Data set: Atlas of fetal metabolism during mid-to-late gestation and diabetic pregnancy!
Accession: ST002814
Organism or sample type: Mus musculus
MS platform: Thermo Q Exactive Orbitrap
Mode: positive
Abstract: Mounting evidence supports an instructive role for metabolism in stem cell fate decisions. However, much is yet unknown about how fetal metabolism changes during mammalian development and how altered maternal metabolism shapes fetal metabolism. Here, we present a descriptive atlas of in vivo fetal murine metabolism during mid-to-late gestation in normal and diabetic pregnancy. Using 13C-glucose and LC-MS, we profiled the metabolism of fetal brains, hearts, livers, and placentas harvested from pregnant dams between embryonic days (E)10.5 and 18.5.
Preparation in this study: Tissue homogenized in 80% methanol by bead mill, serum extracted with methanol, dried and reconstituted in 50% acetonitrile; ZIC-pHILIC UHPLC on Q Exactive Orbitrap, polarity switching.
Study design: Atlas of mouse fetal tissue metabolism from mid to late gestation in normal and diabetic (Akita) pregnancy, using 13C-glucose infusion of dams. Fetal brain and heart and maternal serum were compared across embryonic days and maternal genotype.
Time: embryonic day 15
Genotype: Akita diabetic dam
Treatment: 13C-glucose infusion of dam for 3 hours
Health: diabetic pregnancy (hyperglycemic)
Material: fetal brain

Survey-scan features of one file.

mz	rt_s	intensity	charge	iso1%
810.5265	189	1.9e4	-	-
280.1621	189	1.9e4	-	-
220.1519	192	1.3e5	-	-
165.0860	192	7.9e4	-	-
217.1181	192	6.3e4	-	-
220.1031	192	4.1e4	-	-
217.0820	192	4.0e4	-	-
226.0819	192	2.5e4	-	-
171.1376	192	2.4e4	-	-
316.2113	192	2.4e4	-	-
143.0813	192	2.2e4	-	-
231.1431	192	2.0e4	-	-
274.1644	192	2.0e4	-	-
290.2682	192	1.8e4	-	-
279.2507	192	1.8e4	-	-
415.2102	192	1.8e4	-	-
220.2023	195	1.0e5	-	-
220.1287	195	8.7e4	-	-
220.0844	195	6.8e4	-	-
282.2312	195	5.7e4	-	-
220.1268	195	4.5e4	-	-
220.1400	195	2.5e4	-	-
256.1175	195	2.3e4	-	-
323.0947	195	2.2e4	-	-
292.2264	195	2.0e4	-	-
323.1805	198	2.5e5	-	-
276.1800	198	1.5e5	-	-
220.2053	198	1.1e5	-	-
246.1139	198	1.1e5	-	-
220.1064	198	1.1e5	-	-
453.1867	198	7.4e4	1	22
264.0813	198	2.6e4	-	-
164.0916	198	2.5e4	-	-
355.3311	198	2.2e4	-	-
276.2318	198	1.9e4	-	-
391.9597	198	1.6e4	-	-
180.0869	198	1.5e4	-	-
169.0857	198	1.4e4	-	-
150.1123	201	1.6e5	-	-
258.0733	201	1.3e5	1	10
461.2095	201	1.0e5	1	22
261.1204	201	4.6e4	-	-
390.2225	201	4.5e4	-	-
74.0606	201	4.5e4	-	-
113.0347	201	4.3e4	-	-
329.0042	201	3.5e4	-	-
413.3367	201	3.1e4	-	-
236.1125	201	2.0e4	-	-
227.1638	201	1.6e4	-	-
202.1071	204	2.2e5	1	9
281.2945	204	1.4e5	-	-
256.1650	204	1.0e5	-	-
221.1153	204	6.4e4	-	-
346.0727	204	2.8e4	-	-
220.1609	204	2.8e4	-	-
98.0234	204	2.8e4	-	-
245.1177	204	2.8e4	-	-
257.1124	204	2.5e4	-	-
479.1910	204	2.1e4	-	-
434.0376	204	1.7e4	-	-
124.0969	204	1.6e4	-	-
255.1445	204	1.5e4	-	-
220.1089	207	1.2e5	-	-
220.0332	207	1.1e5	-	-
324.0907	207	7.7e4	-	-
191.1025	207	2.1e4	-	-
206.0666	207	2.0e4	-	-
223.1250	207	1.7e4	-	-
216.1230	207	1.3e4	-	-
279.1009	207	1.2e4	-	-
129.0659	207	1.0e4	-	-
220.1133	211	2.3e5	-	-
184.0965	211	9.0e4	-	-
90.0554	211	8.9e4	-	-
182.0559	211	6.9e4	-	-
245.0949	211	5.4e4	1	25
324.1840	211	3.5e4	-	-
135.0755	214	6.0e4	-	-
342.2013	214	4.7e4	-	-
182.0479	214	3.8e4	-	-
214.0684	214	3.6e4	-	-
220.0725	214	3.0e4	-	-
346.1601	214	1.6e4	-	-
446.0693	214	1.6e4	-	-
257.1683	214	1.5e4	-	-
245.1491	217	1.5e5	-	-
146.0810	217	1.4e5	1	13
220.0296	217	1.1e5	-	-
195.0965	217	8.5e4	-	-
220.1550	217	5.4e4	-	-
234.9820	217	3.1e4	-	-
192.1500	217	1.9e4	-	-
276.1259	217	1.7e4	-	-
147.1013	217	1.6e4	-	-
173.0920	217	1.4e4	-	-
309.1832	217	1.3e4	-	-
162.9976	217	1.2e4	-	-
168.0322	220	2.4e5	1	7
220.1446	220	1.0e5	1	23
212.1780	220	8.1e4	-	-
